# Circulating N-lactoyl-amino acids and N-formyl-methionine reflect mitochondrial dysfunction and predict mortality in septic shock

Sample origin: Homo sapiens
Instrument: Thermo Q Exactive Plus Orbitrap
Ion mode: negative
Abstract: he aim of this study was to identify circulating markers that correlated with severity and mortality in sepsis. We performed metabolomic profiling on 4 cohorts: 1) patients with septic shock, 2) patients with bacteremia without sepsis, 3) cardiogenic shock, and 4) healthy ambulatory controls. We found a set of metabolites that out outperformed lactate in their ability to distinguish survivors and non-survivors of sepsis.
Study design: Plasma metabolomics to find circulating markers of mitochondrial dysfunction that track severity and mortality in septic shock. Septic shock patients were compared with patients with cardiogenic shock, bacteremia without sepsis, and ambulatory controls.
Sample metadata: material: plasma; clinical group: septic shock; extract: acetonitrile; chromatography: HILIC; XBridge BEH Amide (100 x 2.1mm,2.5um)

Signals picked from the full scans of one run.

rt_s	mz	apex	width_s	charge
133	101.026	4.2e4	8	-
133	104.026	3.6e4	8	-
134	580.362	9.0e5	27	1
134	435.163	3.7e5	31	-
134	78.595	3.6e5	9	-
134	578.246	2.6e5	42	1
134	538.334	2.4e5	14	-
134	453.086	2.0e5	15	-
134	563.347	1.7e5	12	-
134	440.063	1.3e5	9	-
134	197.057	1.0e5	12	-
134	505.220	1.0e5	10	-
134	737.418	8.7e4	20	-
134	673.991	8.2e4	16	-
134	519.224	8.0e4	21	-
134	132.066	4.8e4	10	-
135	454.172	8.6e5	16	1
135	267.124	3.9e5	29	-
135	88.292	3.2e5	30	-
135	848.493	2.7e5	27	1
135	352.935	2.6e5	6	-
135	181.051	1.9e5	27	-
135	354.141	1.9e5	30	-
135	510.253	1.6e5	13	1
135	442.061	1.4e5	9	-
135	105.038	9.3e4	17	-
135	135.045	8.5e4	20	-
135	873.496	7.9e4	10	-
135	716.318	7.4e4	30	-
135	141.019	6.7e4	5	-
135	721.280	5.1e4	9	-
135	473.061	4.7e4	8	-
135	80.371	4.6e4	12	-
135	78.817	4.3e4	5	-
135	120.057	4.2e4	18	-
135	221.118	4.0e4	12	-
135	95.014	4.0e4	21	-
136	403.142	9.2e5	14	1
136	465.704	1.2e5	16	2
136	135.971	6.6e4	30	-
136	436.283	6.2e4	15	-
136	233.155	5.4e4	18	-
136	91.055	5.3e4	12	-
136	343.086	5.1e4	5	-
136	106.047	4.1e4	9	-
136	183.139	3.5e4	16	-
137	106.044	1.3e5	14	-
137	564.350	6.4e4	9	-
137	140.072	4.8e4	15	-
137	168.086	4.1e4	19	-
137	102.038	4.0e4	16	-
137	167.035	3.6e4	7	-
139	132.075	7.4e5	8	1
139	78.595	6.6e5	8	-
139	438.177	3.3e5	20	1
139	316.147	2.9e5	14	1
139	78.706	2.3e5	10	-
139	714.304	1.5e5	10	-
139	275.108	1.5e5	13	-
139	113.036	1.5e5	13	-
139	552.331	1.5e5	23	-
139	351.145	1.3e5	28	-
139	872.493	1.0e5	24	-
139	485.239	9.4e4	8	-
139	438.147	5.2e4	9	-
139	103.957	4.3e4	15	-
140	561.331	2.2e5	21	1
140	353.386	1.5e5	6	-
140	521.250	1.5e5	12	-
140	462.169	1.1e5	10	-
140	239.079	9.6e4	13	-
140	163.112	8.9e4	27	-
140	864.488	8.7e4	11	-
140	454.089	6.9e4	12	-
140	178.815	5.0e4	11	-
140	499.182	4.8e4	9	-
140	173.036	4.4e4	12	-
140	80.483	3.9e4	7	-
140	311.223	3.8e4	6	-
140	422.138	3.7e4	9	-
140	502.294	3.2e4	8	-
141	537.331	6.1e5	24	-
141	167.083	4.4e5	19	-
141	89.025	4.4e5	13	-
141	406.142	4.4e5	14	1
141	524.278	3.9e5	21	1
141	480.310	3.8e5	26	-
141	124.002	1.8e5	56	-
141	80.372	1.0e5	11	-
141	259.130	9.0e4	9	-
141	557.329	7.9e4	16	-
141	124.040	7.8e4	19	-
141	370.637	6.9e4	8	-
141	125.900	6.7e4	9	-
141	526.315	5.8e4	16	-
142	389.137	9.2e5	18	1
142	204.067	8.9e5	25	1
142	199.109	2.4e5	12	-
142	130.066	2.1e5	18	-
142	303.138	1.7e5	24	-
